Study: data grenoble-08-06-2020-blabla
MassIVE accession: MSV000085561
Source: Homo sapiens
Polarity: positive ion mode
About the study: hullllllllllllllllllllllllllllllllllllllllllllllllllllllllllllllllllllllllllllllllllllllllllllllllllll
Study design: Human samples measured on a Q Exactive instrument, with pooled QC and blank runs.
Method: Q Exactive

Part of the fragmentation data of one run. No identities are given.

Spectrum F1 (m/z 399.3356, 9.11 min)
{"mz": [55.0559, 57.0352, 57.0716, 60.0825, 67.0560, 69.0716, 79.0560, 81.0717, 85.0303, 86.0336, 86.0983, 95.0874, 184.0761, 214.9428, 256.0067, 370.2502, 379.2556, 399.3352],
 "h": [30, 31, 29, 116, 24, 27, 22, 32, 999, 207, 52, 25, 85, 22, 58, 54, 88, 881]}

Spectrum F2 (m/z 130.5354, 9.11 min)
{"mz": [56.0509, 67.9367, 71.9310, 78.9989, 84.0462, 84.0826, 85.0087, 86.0618, 88.0061, 89.9416, 93.0386, 94.0139, 97.0096, 108.0248, 120.0255, 125.9630, 126.9739, 128.9533],
 "h": [58, 93, 52, 141, 448, 593, 394, 57, 53, 46, 42, 68, 999, 152, 418, 75, 55, 38]}

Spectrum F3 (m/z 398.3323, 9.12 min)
{"mz": [57.0351, 60.0825, 69.0716, 81.0718, 85.0303, 144.1040, 398.3319],
 "h": [28, 119, 22, 21, 999, 32, 853]}

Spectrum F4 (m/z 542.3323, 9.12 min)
{"mz": [60.0825, 71.0747, 86.0983, 98.9861, 104.1089, 125.0018, 184.0761, 542.3317],
 "h": [91, 31, 402, 29, 39, 245, 999, 634]}

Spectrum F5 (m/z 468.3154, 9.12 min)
{"mz": [57.0715, 60.0824, 71.0747, 71.0873, 86.0983, 98.9861, 104.1089, 125.0018, 184.0760, 285.2464, 450.3031, 468.3149],
 "h": [24, 142, 41, 21, 404, 17, 714, 208, 766, 30, 38, 999]}

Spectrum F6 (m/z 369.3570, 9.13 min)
{"mz": [57.0715, 67.0560, 69.0716, 81.0717, 83.0873, 93.0719, 95.0874, 105.0717, 107.0874, 109.1031, 119.0875, 133.1031, 135.1187, 147.1189, 161.1347, 175.1507, 184.0762, 369.3567],
 "h": [86, 127, 94, 218, 87, 107, 225, 83, 88, 233, 102, 91, 158, 295, 172, 78, 128, 999]}

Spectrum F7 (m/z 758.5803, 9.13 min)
{"mz": [60.0825, 71.0747, 86.0983, 98.9860, 104.1089, 125.0019, 184.0761, 758.5794],
 "h": [84, 36, 370, 32, 28, 242, 999, 607]}

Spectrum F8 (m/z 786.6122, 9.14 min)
{"mz": [60.0825, 71.0747, 86.0983, 98.9860, 104.1090, 125.0018, 184.0760, 185.0796, 786.6090],
 "h": [82, 39, 394, 28, 28, 245, 999, 33, 601]}

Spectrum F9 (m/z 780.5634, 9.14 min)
{"mz": [56.0511, 57.0716, 60.0824, 67.0560, 69.0715, 71.0747, 71.0872, 81.0717, 83.0875, 86.0983, 95.0875, 98.9861, 104.1091, 109.1035, 125.0018, 146.9838, 184.0760, 780.5629],
 "h": [20, 39, 50, 57, 19, 50, 23, 57, 16, 348, 48, 18, 26, 19, 132, 212, 484, 999]}

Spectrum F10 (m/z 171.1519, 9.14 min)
{"mz": [55.0558, 72.0462, 72.9388, 78.9988, 83.0874, 84.0460, 89.0728, 89.9417, 97.0095, 107.9525, 120.0256, 125.9631, 129.9541, 130.0100, 130.9683, 148.0206, 148.9792, 171.1517],
 "h": [97, 523, 93, 122, 130, 46, 605, 94, 745, 90, 346, 118, 50, 316, 168, 873, 533, 999]}

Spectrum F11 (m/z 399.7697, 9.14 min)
{"mz": [57.0716, 60.0825, 67.0560, 79.0559, 81.0718, 85.0303, 86.0336, 86.0983, 93.0719, 184.0762, 214.9434, 256.0068, 370.2502, 370.7499, 379.2564, 379.7572, 390.7640, 399.7697],
 "h": [86, 158, 65, 49, 60, 999, 196, 134, 49, 225, 81, 155, 122, 51, 188, 68, 65, 70]}

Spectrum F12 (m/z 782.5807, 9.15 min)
{"mz": [60.0825, 71.0747, 86.0983, 98.9860, 104.1090, 125.0019, 184.0761, 782.5800],
 "h": [80, 39, 391, 32, 22, 227, 999, 666]}

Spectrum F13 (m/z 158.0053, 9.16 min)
{"mz": [55.9361, 78.9988, 97.0095, 106.9939, 112.1140, 120.0256, 125.0046, 130.0099, 146.9635, 148.0207, 158.0052],
 "h": [42, 118, 411, 236, 37, 55, 999, 52, 22, 167, 22]}

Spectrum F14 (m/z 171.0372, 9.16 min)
{"mz": [55.0559, 72.0462, 72.9388, 78.9988, 83.0874, 89.0728, 89.9417, 97.0095, 107.9524, 120.0256, 125.9631, 130.0099, 130.9684, 143.0416, 147.9647, 148.0206, 148.9793, 171.0373],
 "h": [120, 652, 100, 144, 191, 736, 57, 872, 73, 482, 65, 408, 90, 50, 49, 999, 335, 104]}

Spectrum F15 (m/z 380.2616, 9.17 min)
{"mz": [55.0558, 67.0558, 79.0560, 81.0718, 82.0670, 93.0717, 95.0876, 96.0826, 107.0877, 121.1031, 247.2452, 262.2566, 264.2723, 362.2504, 380.2610],
 "h": [22, 30, 59, 32, 259, 66, 22, 53, 24, 21, 61, 37, 999, 70, 140]}

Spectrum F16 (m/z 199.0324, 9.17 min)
{"mz": [55.9360, 74.0982, 78.9988, 97.0095, 100.0777, 106.9939, 125.0045, 128.9528, 130.0099, 135.9473, 146.9634, 148.0206, 153.9581, 158.0052, 158.9638, 169.9795, 176.0160, 176.9744],
 "h": [84, 207, 94, 243, 68, 416, 999, 138, 68, 50, 122, 111, 42, 459, 79, 30, 402, 40]}

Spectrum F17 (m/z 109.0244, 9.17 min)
{"mz": [70.9436, 74.9993, 77.0027, 78.0005, 86.0082, 87.0059, 95.0135, 96.0109, 98.0154, 109.0243],
 "h": [22, 39, 83, 24, 999, 361, 142, 34, 69, 55]}

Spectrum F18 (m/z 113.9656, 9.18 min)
{"mz": [55.0558, 68.0513, 71.0307, 72.0463, 72.0826, 72.9389, 81.9970, 83.0874, 86.0620, 86.0731, 90.9496, 91.0028, 100.0077, 104.0834, 108.9604, 113.9657],
 "h": [32, 317, 42, 70, 30, 999, 33, 47, 45, 360, 412, 260, 64, 41, 40, 196]}

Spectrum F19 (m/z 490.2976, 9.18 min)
{"mz": [57.0715, 60.0826, 69.0715, 71.0748, 71.0873, 85.1031, 86.0983, 95.0872, 104.1089, 146.9839, 285.2463, 387.1954, 431.2230, 490.2973],
 "h": [46, 37, 13, 25, 25, 19, 167, 15, 591, 139, 93, 13, 204, 999]}

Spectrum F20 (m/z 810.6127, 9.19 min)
{"mz": [60.0824, 71.0747, 86.0983, 98.9860, 104.1089, 125.0018, 184.0760, 810.6105],
 "h": [92, 45, 430, 35, 35, 241, 999, 597]}

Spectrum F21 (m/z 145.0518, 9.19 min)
{"mz": [62.9307, 71.0509, 99.0459, 103.9575, 121.9681, 127.0409, 145.0518],
 "h": [279, 43, 180, 56, 999, 44, 26]}

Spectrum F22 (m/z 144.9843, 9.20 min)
{"mz": [62.9308, 71.0509, 99.0459, 103.9574, 121.9681, 127.0409, 144.9842],
 "h": [282, 43, 195, 45, 999, 68, 168]}

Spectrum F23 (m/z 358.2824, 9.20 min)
{"mz": [55.0559, 57.0715, 61.0123, 67.0559, 69.0716, 81.0717, 83.0873, 91.0560, 93.0717, 95.0874, 97.1031, 107.0873, 109.1031, 119.0874, 123.1188, 133.1032, 341.2555, 358.2831],
 "h": [155, 67, 183, 160, 235, 264, 193, 67, 83, 229, 129, 65, 128, 89, 57, 80, 999, 589]}

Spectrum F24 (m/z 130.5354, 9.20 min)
{"mz": [56.0510, 60.9881, 67.9366, 71.9309, 78.9988, 84.0462, 84.0827, 85.0086, 85.0858, 93.0384, 94.0139, 97.0095, 107.9526, 108.0246, 111.0220, 112.0778, 120.0256, 125.9630],
 "h": [37, 33, 47, 36, 96, 344, 528, 280, 32, 60, 62, 999, 40, 180, 36, 37, 331, 45]}

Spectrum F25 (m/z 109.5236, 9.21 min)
{"mz": [72.9388, 78.0005, 86.0083, 87.0059, 96.0112],
 "h": [21, 87, 78, 999, 130]}

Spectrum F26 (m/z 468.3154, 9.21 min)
{"mz": [57.0715, 60.0825, 71.0746, 71.0873, 86.0983, 96.9543, 98.9861, 104.1090, 125.0019, 184.0760, 285.2452, 450.3046, 468.3151],
 "h": [30, 122, 38, 27, 320, 22, 17, 653, 169, 708, 27, 44, 999]}

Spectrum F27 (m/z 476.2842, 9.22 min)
{"mz": [55.0558, 62.0617, 67.0560, 69.0716, 79.0560, 81.0716, 91.0562, 93.0717, 95.0874, 98.9862, 105.0719, 107.0875, 109.1031, 121.1034, 304.2666, 335.2625, 458.2726, 476.2837],
 "h": [32, 140, 95, 32, 59, 92, 37, 65, 82, 29, 21, 42, 31, 34, 22, 199, 212, 999]}

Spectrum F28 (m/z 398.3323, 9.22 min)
{"mz": [57.0351, 60.0825, 81.0717, 84.0823, 85.0303, 86.0983, 95.0875, 144.1039, 184.0760, 337.2085, 398.3318],
 "h": [34, 115, 24, 27, 999, 41, 21, 37, 62, 21, 780]}

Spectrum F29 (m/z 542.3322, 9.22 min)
{"mz": [60.0825, 71.0744, 86.0983, 98.9859, 104.1088, 125.0018, 146.9835, 184.0760, 542.3309],
 "h": [81, 26, 381, 21, 44, 251, 21, 999, 654]}

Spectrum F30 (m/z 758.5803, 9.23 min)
{"mz": [60.0825, 71.0747, 86.0983, 98.9860, 104.1089, 125.0018, 184.0761, 758.5795],
 "h": [94, 40, 392, 30, 27, 249, 999, 665]}

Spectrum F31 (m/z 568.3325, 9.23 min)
{"mz": [58.0668, 59.0746, 60.0825, 71.0747, 86.0983, 104.1089, 125.0018, 184.0760, 222.0921, 238.0871, 256.0981, 312.1250, 331.1070, 368.1876, 383.2123, 412.2154, 415.2019, 568.3331],
 "h": [160, 206, 102, 30, 357, 647, 172, 999, 69, 38, 99, 56, 101, 35, 32, 81, 202, 528]}

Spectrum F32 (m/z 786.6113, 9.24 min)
{"mz": [60.0825, 71.0747, 86.0983, 98.9860, 104.1088, 125.0018, 184.0760, 185.0792, 786.6089],
 "h": [90, 44, 404, 34, 31, 264, 999, 32, 660]}

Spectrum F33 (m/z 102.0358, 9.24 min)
{"mz": [56.0511, 56.9665, 57.0352, 57.0716, 58.0666, 60.0461, 61.0301, 61.0413, 74.0618, 79.0197, 84.0462, 85.0303, 87.0697, 88.0250],
 "h": [105, 162, 127, 23, 30, 174, 23, 44, 130, 70, 102, 999, 161, 42]}

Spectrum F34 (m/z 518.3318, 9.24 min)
{"mz": [60.0825, 71.0747, 86.0983, 98.9859, 104.1089, 125.0018, 184.0760, 518.3314],
 "h": [83, 31, 355, 22, 71, 209, 999, 682]}

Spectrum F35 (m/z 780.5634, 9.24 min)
{"mz": [55.0559, 57.0716, 60.0824, 67.0559, 69.0716, 71.0747, 71.0872, 81.0717, 86.0983, 93.0716, 95.0873, 104.1089, 109.1030, 125.0018, 146.9838, 184.0760, 575.5102, 780.5624],
 "h": [19, 46, 46, 65, 25, 51, 29, 72, 386, 19, 57, 20, 31, 140, 253, 490, 17, 999]}

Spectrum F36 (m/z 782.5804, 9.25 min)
{"mz": [60.0824, 71.0747, 86.0983, 98.9860, 104.1089, 125.0018, 184.0760, 782.5795],
 "h": [99, 45, 428, 39, 30, 276, 999, 638]}

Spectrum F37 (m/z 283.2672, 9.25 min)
{"mz": [55.0558, 57.0715, 67.0560, 69.0716, 71.0873, 81.0717, 83.0874, 85.1030, 93.0717, 95.0873, 97.1031, 135.1188, 208.8865, 231.9031, 247.2454, 259.8979, 265.2561, 283.2668],
 "h": [565, 999, 302, 887, 672, 516, 558, 416, 321, 506, 408, 430, 425, 318, 615, 485, 593, 337]}

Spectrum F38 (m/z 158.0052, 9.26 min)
{"mz": [55.9360, 78.9988, 97.0095, 106.9939, 112.1138, 120.0257, 125.0045, 128.9528, 130.0098, 146.9637, 148.0206],
 "h": [36, 135, 452, 265, 39, 48, 999, 21, 59, 21, 170]}

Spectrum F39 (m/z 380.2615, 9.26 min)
{"mz": [55.0559, 57.0716, 67.0559, 79.0561, 81.0591, 81.0717, 82.0670, 93.0718, 95.0873, 96.0826, 107.0872, 247.2455, 262.2557, 264.2722, 362.2496, 380.2614],
 "h": [30, 25, 47, 61, 20, 37, 251, 79, 22, 66, 25, 64, 39, 999, 77, 164]}

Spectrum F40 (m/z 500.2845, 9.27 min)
{"mz": [62.0618, 67.0560, 79.0560, 81.0717, 91.0561, 93.0718, 95.0874, 98.9861, 105.0717, 107.0875, 117.0718, 119.0874, 131.0875, 133.1033, 145.1032, 359.2632, 482.2730, 500.2842],
 "h": [134, 69, 67, 45, 73, 66, 40, 32, 43, 27, 35, 32, 39, 19, 24, 92, 153, 999]}

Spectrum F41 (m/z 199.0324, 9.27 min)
{"mz": [55.9361, 74.0982, 78.9988, 88.9703, 97.0096, 100.0777, 106.9939, 125.0045, 128.9528, 130.0099, 135.9471, 146.9633, 148.0206, 153.9581, 158.0052, 158.9639, 176.0161, 176.9745],
 "h": [72, 204, 93, 32, 202, 55, 400, 999, 138, 60, 47, 119, 111, 41, 467, 85, 409, 55]}

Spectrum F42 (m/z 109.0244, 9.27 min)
{"mz": [67.0559, 70.9436, 74.9993, 77.0028, 78.0005, 86.0083, 87.0059, 95.0136, 96.0112, 98.0154, 109.0244],
 "h": [27, 25, 35, 89, 26, 999, 384, 125, 54, 80, 57]}

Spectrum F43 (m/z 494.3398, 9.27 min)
{"mz": [55.0558, 57.0715, 69.0717, 71.0873, 81.0717, 83.0874, 86.0983, 95.0147, 95.0873, 97.1031, 125.0015, 141.0203, 184.0759, 247.2456, 265.2568, 283.2671, 301.2784, 459.3019],
 "h": [65, 120, 136, 86, 88, 88, 112, 122, 101, 82, 69, 472, 234, 117, 102, 999, 129, 77]}

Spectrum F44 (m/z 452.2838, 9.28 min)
{"mz": [55.0559, 57.0352, 57.0716, 67.0559, 69.0717, 79.0559, 81.0717, 83.0874, 93.0718, 95.0874, 97.1031, 107.0874, 109.1029, 121.1031, 123.1187, 135.1186, 311.2622, 452.2834],
 "h": [127, 86, 45, 79, 152, 35, 97, 104, 57, 79, 66, 40, 34, 62, 27, 51, 999, 306]}

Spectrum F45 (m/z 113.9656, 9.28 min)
{"mz": [58.0666, 68.0511, 69.0717, 72.0461, 72.0824, 72.9389, 83.0874, 86.0731, 90.9495, 91.0026, 96.0826, 100.0080, 104.0838, 108.9601, 113.9657],
 "h": [34, 267, 58, 60, 45, 999, 41, 470, 393, 229, 39, 74, 76, 73, 255]}

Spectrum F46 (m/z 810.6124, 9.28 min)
{"mz": [60.0825, 71.0747, 86.0983, 98.9861, 104.1089, 125.0018, 184.0760, 810.6110],
 "h": [87, 44, 381, 36, 32, 241, 999, 635]}

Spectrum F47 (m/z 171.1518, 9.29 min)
{"mz": [55.0559, 72.0462, 72.9389, 78.9987, 83.0874, 89.0728, 89.9417, 97.0095, 107.9525, 120.0256, 125.9632, 129.9540, 130.0098, 130.9684, 146.9637, 148.0206, 148.9792, 171.1516],
 "h": [117, 583, 100, 138, 167, 698, 95, 723, 96, 403, 126, 45, 273, 166, 56, 850, 513, 999]}

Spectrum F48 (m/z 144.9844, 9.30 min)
{"mz": [62.9308, 71.0509, 99.0460, 103.9574, 121.9682, 127.0411, 144.9842],
 "h": [224, 46, 164, 49, 999, 51, 156]}

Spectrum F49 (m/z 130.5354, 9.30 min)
{"mz": [56.0511, 60.9880, 67.9365, 70.0668, 71.9309, 78.9988, 84.0462, 84.0826, 85.0087, 85.0859, 88.0060, 93.0384, 94.0139, 97.0095, 108.0246, 112.0776, 120.0256, 125.9630],
 "h": [40, 54, 79, 31, 31, 88, 432, 588, 284, 32, 38, 46, 115, 999, 208, 36, 341, 79]}

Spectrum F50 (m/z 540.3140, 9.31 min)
{"mz": [60.0825, 67.0559, 69.0716, 71.0747, 79.0561, 81.0718, 86.0983, 93.0720, 95.0875, 104.1089, 107.0875, 146.9839, 335.2630, 437.2130, 481.2391, 540.3136],
 "h": [49, 31, 12, 36, 18, 25, 176, 20, 28, 598, 13, 160, 43, 14, 158, 999]}

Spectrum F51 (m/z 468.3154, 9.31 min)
{"mz": [57.0715, 60.0825, 71.0747, 71.0873, 86.0983, 104.1089, 125.0019, 184.0760, 285.2462, 450.3032, 468.3150],
 "h": [29, 115, 33, 20, 381, 672, 156, 708, 28, 31, 999]}

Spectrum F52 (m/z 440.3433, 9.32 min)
{"mz": [81.0718, 86.0984, 95.0876, 105.0720, 107.0873, 119.0875, 145.1031, 147.1192, 159.1193, 199.1511, 213.1667, 227.1464, 337.2558, 369.2839, 387.2944, 405.3060, 423.3153, 440.3423],
 "h": [120, 141, 121, 84, 95, 101, 110, 97, 124, 110, 136, 86, 117, 904, 999, 300, 134, 459]}

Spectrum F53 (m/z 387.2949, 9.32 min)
{"mz": [55.0559, 81.0717, 93.0716, 95.0874, 105.0718, 107.0874, 115.0773, 119.0875, 133.1032, 145.1032, 157.1032, 159.1193, 199.1507, 213.1671, 319.2465, 337.2582, 369.2838, 387.2943],
 "h": [108, 126, 91, 115, 108, 94, 96, 108, 102, 122, 89, 123, 118, 103, 85, 155, 999, 900]}

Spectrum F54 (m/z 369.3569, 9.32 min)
{"mz": [55.0559, 67.0560, 69.0716, 81.0717, 83.0874, 93.0718, 95.0875, 105.0718, 107.0873, 109.1032, 119.0874, 121.1033, 133.1032, 135.1187, 147.1189, 159.1189, 161.1349, 369.3571],
 "h": [104, 119, 98, 272, 98, 130, 277, 160, 146, 193, 120, 97, 140, 137, 274, 96, 190, 999]}

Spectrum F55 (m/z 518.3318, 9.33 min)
{"mz": [60.0825, 67.0559, 71.0747, 81.0717, 86.0983, 98.9861, 104.1089, 125.0018, 184.0760, 500.3205, 518.3315],
 "h": [122, 16, 47, 15, 391, 23, 639, 195, 657, 23, 999]}

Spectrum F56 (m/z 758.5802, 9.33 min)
{"mz": [60.0825, 71.0747, 86.0983, 98.9861, 104.1089, 125.0018, 184.0760, 758.5794],
 "h": [83, 37, 372, 24, 28, 230, 999, 600]}

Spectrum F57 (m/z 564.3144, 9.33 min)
{"mz": [60.0825, 67.0559, 71.0747, 79.0560, 81.0716, 86.0983, 91.0560, 93.0717, 95.0873, 104.1089, 105.0718, 146.9838, 461.2135, 505.2397, 564.3139],
 "h": [45, 25, 35, 24, 21, 167, 28, 21, 13, 633, 14, 156, 13, 151, 999]}

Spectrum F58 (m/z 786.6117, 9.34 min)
{"mz": [60.0825, 71.0747, 86.0983, 98.9860, 104.1091, 125.0018, 184.0760, 185.0796, 786.6088],
 "h": [84, 40, 380, 34, 29, 219, 999, 36, 575]}

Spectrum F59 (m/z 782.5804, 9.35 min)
{"mz": [60.0824, 71.0747, 86.0983, 98.9860, 104.1089, 125.0018, 184.0760, 782.5795],
 "h": [78, 37, 371, 31, 26, 235, 999, 652]}

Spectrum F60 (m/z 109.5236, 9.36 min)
{"mz": [78.0005, 86.0082, 87.0059, 96.0112],
 "h": [99, 59, 999, 129]}

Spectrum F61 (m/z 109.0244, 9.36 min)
{"mz": [74.9994, 77.0028, 78.0005, 86.0082, 87.0059, 95.0135, 96.0113, 98.0152, 109.0243],
 "h": [41, 62, 26, 999, 212, 114, 29, 82, 27]}

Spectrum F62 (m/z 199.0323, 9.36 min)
{"mz": [55.9361, 74.0982, 78.9988, 97.0095, 100.0776, 106.9939, 125.0045, 128.9527, 130.0099, 135.9471, 146.9635, 148.0205, 153.9583, 158.0051, 158.9639, 176.0159, 176.9746, 199.0334],
 "h": [67, 186, 90, 218, 59, 391, 999, 101, 57, 33, 90, 120, 29, 460, 47, 379, 28, 28]}

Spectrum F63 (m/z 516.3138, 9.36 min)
{"mz": [55.0559, 57.0352, 57.0715, 67.0559, 69.0716, 71.0746, 81.0716, 83.0873, 86.0983, 93.0717, 95.0874, 97.1029, 121.1032, 135.1188, 146.9838, 311.2621, 457.2376, 516.3132],
 "h": [53, 38, 33, 49, 97, 29, 61, 67, 195, 31, 57, 41, 29, 29, 396, 208, 30, 999]}

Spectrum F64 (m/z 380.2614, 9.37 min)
{"mz": [55.0557, 57.0714, 67.0559, 70.0668, 79.0559, 81.0591, 81.0716, 82.0669, 93.0716, 95.0872, 96.0825, 107.0872, 184.0759, 247.2455, 262.2569, 264.2721, 362.2505, 380.2612],
 "h": [22, 23, 43, 44, 49, 23, 52, 268, 63, 24, 44, 26, 39, 78, 24, 999, 79, 141]}

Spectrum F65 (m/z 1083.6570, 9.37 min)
{"mz": [56.0511, 60.0825, 70.0668, 71.0747, 84.0826, 86.0982, 91.0558, 98.9859, 104.1089, 125.0017, 184.0760, 524.3229, 542.3317, 1083.6555],
 "h": [32, 169, 21, 74, 26, 543, 27, 33, 960, 251, 999, 25, 23, 672]}

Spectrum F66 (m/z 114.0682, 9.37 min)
{"mz": [58.0665, 68.0513, 69.0715, 72.0462, 72.9389, 83.0875, 86.0618, 86.0732, 90.9494, 91.0027, 96.0826, 100.0078, 104.0837, 108.9599, 114.0681],
 "h": [8, 85, 15, 20, 264, 10, 14, 97, 99, 56, 10, 30, 20, 26, 999]}

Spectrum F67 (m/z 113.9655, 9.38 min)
{"mz": [61.9110, 68.0513, 71.0307, 72.0462, 72.9389, 81.9977, 83.0873, 86.0622, 86.0732, 90.9496, 91.0027, 96.9540, 99.9099, 100.0078, 104.0843, 108.9601, 113.9655],
 "h": [26, 341, 35, 52, 999, 38, 39, 50, 382, 346, 269, 75, 30, 105, 31, 79, 178]}

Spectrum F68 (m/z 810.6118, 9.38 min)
{"mz": [60.0824, 71.0747, 86.0983, 98.9861, 104.1089, 125.0018, 184.0760, 810.6105],
 "h": [89, 46, 416, 34, 38, 263, 999, 590]}

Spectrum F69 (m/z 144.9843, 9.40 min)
{"mz": [62.9308, 71.0509, 99.0460, 103.9571, 121.9681, 127.0410, 144.9842],
 "h": [264, 54, 185, 45, 999, 51, 163]}

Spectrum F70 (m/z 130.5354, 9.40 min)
{"mz": [56.0513, 67.9366, 78.9988, 84.0463, 84.0827, 85.0086, 86.0619, 88.0060, 89.9417, 93.0385, 94.0141, 97.0096, 107.9524, 108.0248, 118.9448, 120.0256, 125.9632, 126.9744],
 "h": [46, 90, 130, 429, 558, 303, 40, 47, 56, 56, 101, 999, 41, 236, 43, 410, 58, 40]}

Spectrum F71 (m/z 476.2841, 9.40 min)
{"mz": [55.0558, 62.0618, 67.0560, 69.0716, 79.0560, 81.0717, 86.0983, 91.0563, 93.0718, 95.0872, 98.9860, 107.0877, 109.1027, 121.1027, 304.2673, 335.2621, 458.2730, 476.2830],
 "h": [31, 146, 83, 46, 67, 78, 47, 45, 94, 67, 21, 46, 26, 34, 27, 183, 203, 999]}

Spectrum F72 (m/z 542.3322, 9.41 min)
{"mz": [56.0509, 60.0825, 71.0746, 79.0559, 86.0982, 91.0561, 98.9862, 104.1089, 125.0018, 184.0760, 524.3229, 542.3317],
 "h": [13, 115, 46, 13, 394, 14, 14, 580, 192, 607, 15, 999]}

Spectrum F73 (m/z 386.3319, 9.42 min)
{"mz": [57.0351, 57.0715, 60.0825, 85.0303, 95.0874, 144.1042, 184.0761, 386.3315],
 "h": [24, 22, 107, 999, 20, 23, 21, 720]}

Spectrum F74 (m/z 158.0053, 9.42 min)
{"mz": [55.9361, 78.9988, 97.0095, 106.9939, 112.1140, 120.0255, 125.0045, 128.9529, 130.0099, 146.9634, 148.0206],
 "h": [42, 114, 431, 243, 45, 58, 999, 21, 55, 22, 165]}
